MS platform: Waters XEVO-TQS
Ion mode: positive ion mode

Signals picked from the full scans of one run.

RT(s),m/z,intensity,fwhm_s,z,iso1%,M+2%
362,252.083,4.7e6,41,-,-,-
362,216.737,4.5e6,33,-,-,-
364,343.391,1.9e7,12,-,-,-
364,280.001,6.7e6,145,-,-,-
364,343.583,6.4e6,10,-,-,-
364,279.745,5.8e6,116,-,-,-
364,343.647,4.9e6,8,-,-,-
366,343.135,3.0e7,12,-,-,-
366,342.943,2.8e7,12,-,-,-
366,343.327,2.1e7,12,-,-,-
366,99.996,1.4e7,104,-,-,-
366,100.124,1.4e7,118,-,-,-
366,343.455,1.3e7,12,-,-,-
366,361.383,1.1e7,24,-,-,-
366,359.590,9.8e6,24,-,-,-
366,321.173,9.5e6,22,-,-,-
366,321.237,9.0e6,20,-,-,-
366,343.519,8.8e6,12,-,-,-
366,321.365,8.5e6,20,-,-,-
366,362.856,5.4e6,35,-,-,-
366,280.322,4.7e6,71,-,-,-
366,344.287,4.6e6,8,-,-,-
366,299.211,4.3e6,12,-,-,-
366,181.774,4.2e6,22,-,-,-
366,179.981,3.7e6,14,-,-,-
368,343.007,3.0e7,12,-,-,-
368,342.815,2.3e7,14,-,-,-
368,342.687,2.3e7,12,-,-,-
368,100.188,1.4e7,80,-,-,-
368,99.740,1.3e7,84,-,-,-
368,100.316,1.1e7,102,-,-,-
368,177.867,9.2e6,114,-,-,-
368,360.358,8.3e6,29,-,-,-
368,177.611,8.0e6,96,-,-,-
368,361.895,7.5e6,16,-,-,-
368,56.063,6.3e6,41,-,-,-
368,361.575,6.1e6,29,-,-,-
368,362.919,5.9e6,33,-,-,-
368,362.215,5.1e6,24,-,-,-
370,343.071,2.9e7,12,-,-,-
